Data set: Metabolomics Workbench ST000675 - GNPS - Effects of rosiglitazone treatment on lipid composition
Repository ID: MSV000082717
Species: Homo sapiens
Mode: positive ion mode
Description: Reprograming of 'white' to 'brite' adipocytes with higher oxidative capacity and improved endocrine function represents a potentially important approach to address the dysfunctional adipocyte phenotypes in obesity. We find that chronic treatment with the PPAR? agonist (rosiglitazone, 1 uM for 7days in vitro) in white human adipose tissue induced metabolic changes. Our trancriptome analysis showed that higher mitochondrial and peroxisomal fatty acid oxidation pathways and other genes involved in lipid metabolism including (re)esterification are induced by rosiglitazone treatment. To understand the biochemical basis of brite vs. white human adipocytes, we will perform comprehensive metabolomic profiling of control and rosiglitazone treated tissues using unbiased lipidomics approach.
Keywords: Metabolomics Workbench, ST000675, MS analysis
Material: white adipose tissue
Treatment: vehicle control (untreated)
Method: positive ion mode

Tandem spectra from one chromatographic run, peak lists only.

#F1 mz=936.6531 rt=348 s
936.6530 100
309.2793 25
928.1350 12
353.3052 1
327.1985 1
503.4004 1
639.3788 1
133.0860 1
419.2313 1
876.5295 1
507.2825 1
375.2008 1
928.6775 1
476.3071 1

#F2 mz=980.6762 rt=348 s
980.6817 100
309.2752 16
972.1636 15
652.4894 2
963.7139 1

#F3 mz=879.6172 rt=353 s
879.6166 100
309.2788 9
283.2638 9
871.1023 8
602.5239 4
606.5508 4
578.5288 3
862.6213 3
577.5214 3
819.4720 2
844.5968 2
696.5052 2
605.5596 2
820.5064 2

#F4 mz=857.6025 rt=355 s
857.6090 100
184.0741 11
283.2642 9
849.1036 8
770.5696 6
603.5306 6
185.0711 5
849.0699 5
840.5515 3
309.2867 3
648.5090 3
309.2721 3
573.4896 2
177.1213 2

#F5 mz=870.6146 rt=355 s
870.6129 100
309.2780 34
862.0954 12
853.5986 4
867.8022 1
683.4854 1
287.1420 1
133.0851 1
331.1721 1
177.1091 1
459.3661 1
575.5159 1
371.3199 1

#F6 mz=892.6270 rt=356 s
892.6231 100
309.2790 30
884.1137 15
615.5215 3
875.5902 2
635.4795 1
133.0863 1
375.2036 1
177.1138 1
310.2815 1
419.2256 1
239.1495 1
595.4251 1
591.4265 1

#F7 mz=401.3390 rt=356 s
137.0598 100
191.1030 70
177.0916 67
163.0677 43
341.0856 32
401.3365 27
163.0788 20
265.0602 17
135.0771 16
163.1101 13
121.0648 8
317.2408 6
223.9672 5
205.1261 5

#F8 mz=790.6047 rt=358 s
732.5543 100
790.6053 25
184.0733 16
605.5438 3
369.3515 3
404.3930 2
649.5178 1

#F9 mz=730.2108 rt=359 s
184.0739 100
727.5746 58
705.5981 27
705.5711 14
571.4679 12
730.2167 10
727.5478 8
695.4528 7
668.4813 6
668.5103 6
185.0781 6
669.4966 5
124.9997 4
544.4828 4

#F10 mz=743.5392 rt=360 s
732.5555 100
184.0730 24
695.4668 18
571.4764 10
602.5129 9
733.5470 4
476.3258 3
549.4920 3
684.4867 3
146.9821 3
125.0041 2
185.0805 2
571.4487 2
735.5522 1

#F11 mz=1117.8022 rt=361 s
1117.8010 100
755.5355 8
732.5543 5
1109.2523 5
627.5389 5
1114.2806 4
476.3224 3
1026.7595 2
309.2801 1

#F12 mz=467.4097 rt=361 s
467.4106 100
211.2050 5
71.0906 3
109.0991 2

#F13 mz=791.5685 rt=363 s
791.5643 100
733.5557 84
606.5446 22
184.0732 16
732.5549 10
605.5408 8
604.5339 7
283.2638 4
783.0518 4
309.2794 4
185.0758 2
650.5116 1

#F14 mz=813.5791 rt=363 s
628.5363 100
627.5293 11
341.3037 5
342.3082 5

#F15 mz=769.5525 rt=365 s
769.5581 100
758.5693 27
309.2814 14
283.2664 12
761.0388 10
184.0724 6
721.4673 4
760.5768 2
597.4841 2
761.5574 1
721.4944 1
628.5266 1
587.4006 1
516.5242 1

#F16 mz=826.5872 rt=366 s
826.5867 100
309.2786 35
627.5367 15
818.0753 15
739.4609 4
341.3027 2
641.5495 2
265.2490 2
782.5768 2
177.1113 1
419.2336 1
809.5430 1
243.1294 1
331.1812 1

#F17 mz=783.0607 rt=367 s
184.0732 100
125.0002 4
783.0676 3
309.2793 2
780.0614 2
86.0984 2
496.3433 1

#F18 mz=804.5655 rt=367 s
804.5548 100
745.4775 11
621.4833 10
309.2783 8
796.0682 4
599.4995 1
717.5944 1
146.9830 1

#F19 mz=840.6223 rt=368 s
782.5690 100
840.6159 25
184.0741 12
655.5598 9
654.5547 2

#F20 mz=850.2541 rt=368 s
850.2526 100
355.0718 42
371.1014 29
429.0886 20
445.1218 18
815.2128 15
281.0517 13
341.0269 6
503.1080 5
841.5963 5
341.0130 4
266.9973 4
223.0636 4
297.0828 3

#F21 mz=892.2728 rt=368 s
892.2714 100
833.5861 16
309.2898 6

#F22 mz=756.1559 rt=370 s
184.0729 100
754.5513 30
566.5461 13
565.4985 13
309.2785 9

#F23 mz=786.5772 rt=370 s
786.5879 100
601.5201 15
184.0734 12
645.4837 4
185.0765 3
743.4647 2
186.0780 2
124.9976 1

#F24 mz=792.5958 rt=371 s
792.5900 100
603.5317 28
758.5747 20
184.0733 18
759.5748 11
780.5553 6
607.5366 3
605.5390 3
607.5577 2
775.5597 1
721.4830 1
606.5486 1
739.5856 1
651.5352 1

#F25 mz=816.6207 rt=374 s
758.5670 100
631.5569 32
184.0740 13
630.5541 5
629.5479 3

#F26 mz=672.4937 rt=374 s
672.4996 100
309.2838 53
663.9792 30
309.2507 20
637.4926 17
637.5226 14
375.2884 7
364.2454 7
547.0108 4
427.3041 4
265.2638 3
664.0065 2
247.2382 1
111.1181 1

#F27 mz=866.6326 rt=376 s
808.5820 100
866.6389 25
184.0739 12

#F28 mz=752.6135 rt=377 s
563.4649 100
479.3487 54
467.3784 53
752.6221 52
611.4990 47
479.3282 46
132.1384 42
611.5281 39
735.5823 39
309.2715 36
579.5226 27
717.5374 24
707.4147 24
439.3376 19

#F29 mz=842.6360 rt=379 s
784.5836 100
842.6352 28
184.0730 12

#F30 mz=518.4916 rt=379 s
518.4988 100
262.2537 77
250.2457 40
500.4877 22
483.3556 13
280.2683 2

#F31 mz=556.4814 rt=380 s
521.4485 100
556.4853 76
338.2788 23
339.2802 20
258.2148 19
257.2127 14
259.2165 14
313.2634 12
539.4635 12
312.2660 10
285.2349 9
284.2304 9
283.2284 9
337.2708 8

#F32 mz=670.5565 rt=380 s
381.2980 100
547.4668 55
653.5466 19
635.5173 18
575.4982 11
653.5238 8
383.2957 7
379.2837 7
565.4830 4
380.0833 3
237.2254 3
355.2895 3
353.2668 3
565.4587 3

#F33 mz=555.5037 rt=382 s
520.4440 100
338.2778 18
257.2098 15
337.2739 11
258.2149 10
312.2619 9
283.2277 8
284.2315 7
311.2583 7
538.4582 6
340.2915 4
256.1975 2
255.1960 2
339.2920 2

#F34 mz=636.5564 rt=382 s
636.5619 100
618.5773 63
100.1133 59
618.5103 51
521.4484 28
429.3982 17
576.3688 15
428.3862 13
337.2656 11
339.2943 8
335.2637 8

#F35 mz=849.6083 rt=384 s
789.4946 100
849.6093 65
841.0984 10
311.2925 9
309.2823 6
733.4617 6
766.5825 4
327.2919 4
550.4963 3
766.5562 3
576.5074 2
733.4392 2
625.5115 2
832.5786 2

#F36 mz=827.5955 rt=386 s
827.5890 100
311.2957 25
769.5932 25
309.2786 20
819.0682 10
819.0932 9
184.0727 5
768.6074 4
642.5717 4
199.0955 3
810.4771 3
769.6388 2
642.4929 2
642.5215 2

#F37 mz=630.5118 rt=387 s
335.2589 100
630.5081 77
595.4795 54
613.4806 54
337.2753 21
261.2175 16
577.5253 16
613.5470 14
159.1221 12
313.2825 11
333.2324 9
243.2091 9
339.2890 6
317.2473 6

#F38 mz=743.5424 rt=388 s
184.0731 100
602.5220 65
185.0762 17
601.5230 7
734.5688 7
125.0004 3
503.3362 2

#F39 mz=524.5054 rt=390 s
506.4928 100
250.2515 54
236.2357 30
524.5020 21
488.4808 9
268.2612 8
254.2452 5
238.2561 4
476.4819 3
264.2647 3
224.2335 3
339.2842 2
479.3638 2
256.2693 2

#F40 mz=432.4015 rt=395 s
165.0909 100
166.0948 57
137.0939 10
138.1011 7
97.1111 6
415.2409 6
69.0738 5
119.0906 5
415.2495 4
135.0804 4
143.1533 3
125.1346 3
207.1465 3
111.1131 3

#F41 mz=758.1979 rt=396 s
184.0734 100
124.9998 4
739.6138 4
86.0973 2
185.0777 1

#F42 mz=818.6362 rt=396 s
760.5848 100
818.6254 25
184.0732 14
633.5771 2

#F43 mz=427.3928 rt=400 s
427.3898 100
409.3817 15
135.1187 6
119.0812 5
157.0980 4

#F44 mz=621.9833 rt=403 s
309.2805 100
621.9771 75
310.2919 27
310.2741 7
441.3631 7
247.2477 5
59.0653 5
265.2552 3

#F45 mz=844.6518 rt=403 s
786.5994 100
844.6528 21
184.0725 12

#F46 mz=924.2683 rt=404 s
924.2648 100
355.0716 28
371.1014 20
429.0863 19
445.1127 16
281.0486 11
341.0148 9
519.1429 8
266.9988 7
415.0407 4
889.2156 4
503.0963 2
503.1124 2
889.2510 2

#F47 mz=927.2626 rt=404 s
431.0909 100
372.1065 86
355.0668 50
356.0622 40
446.1201 23
358.0597 20
811.6221 15
373.0914 10

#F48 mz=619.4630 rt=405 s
619.4632 100
309.2791 85
274.0887 11
604.6239 6
265.2492 4

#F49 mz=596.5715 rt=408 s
325.2379 100
596.5753 88
353.2690 69
519.4382 56
59.0631 15
379.2853 11
299.2227 8
561.4710 7
520.5125 5
579.4644 5
209.1913 5
381.2990 4
299.2479 4
579.4415 4

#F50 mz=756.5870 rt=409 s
756.5840 100
615.5345 20
184.0728 14
604.5433 3
697.4664 1
739.6006 1
551.5099 1
573.5049 1
494.3542 1
721.6046 1
467.3621 1
441.3551 1
125.0002 1

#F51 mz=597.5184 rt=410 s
59.0648 100
309.2776 77
380.2888 59
326.2433 58
520.4525 53
325.2349 37
299.2219 33
300.2215 30
354.2792 27
464.3925 25
379.2943 22
408.3222 17
353.2664 16
491.4095 14

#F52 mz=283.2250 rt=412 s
283.2274 100
114.9631 34
121.0990 30
102.9694 17
67.0598 14
182.0872 11
162.9881 11
266.1731 10
93.0689 10
163.0629 8
81.0701 6
69.0753 5
55.0586 5
107.0872 2

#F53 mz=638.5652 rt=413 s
621.3081 100
509.1819 21
638.5601 14
565.2504 13
335.1797 5
578.4136 4
223.0530 4
453.1151 3
271.2055 3
100.1125 3
603.5186 2
279.1189 2
453.1316 2
621.3970 2

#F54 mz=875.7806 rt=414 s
875.7889 100
576.5088 34
602.5236 25
575.4993 24
578.5244 20
577.5225 15
858.7643 11
744.5950 11
601.5208 7
793.5726 6
840.6633 5
815.5152 4
184.0747 4
744.5593 3

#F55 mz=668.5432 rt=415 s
668.5468 100
547.4697 89
379.2872 34
521.4579 17
353.2617 14
651.5273 13
337.2658 9
423.3133 9
623.3249 8
104.0693 8
549.4924 8
521.4337 7
587.4577 6
423.3235 5

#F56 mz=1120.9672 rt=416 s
582.5031 100
547.4714 61
521.4568 48
311.2542 43
556.4899 21
285.2458 16
337.2700 14
313.2764 9
565.4773 8
1120.9680 6
309.2793 6
539.4501 4
539.4670 4
1103.2714 3

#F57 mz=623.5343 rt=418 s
623.5358 100
59.0641 25
452.3626 11
546.4601 4
325.2291 2
408.3145 2
606.5029 2
326.2396 2
325.2423 1
264.2484 1
588.4492 1
408.3312 1
379.2821 1
588.4886 1

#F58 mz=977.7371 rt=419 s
587.4642 100
413.2682 50
977.7422 27
59.0645 2

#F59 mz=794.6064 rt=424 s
794.6006 100
184.0724 17
653.5486 16
735.5219 2
699.2619 1

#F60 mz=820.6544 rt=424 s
762.5975 100
184.0733 32
635.5854 12
679.5634 10
634.5861 2
761.5309 2
802.6538 2
633.5738 1
803.6419 1
633.5506 1
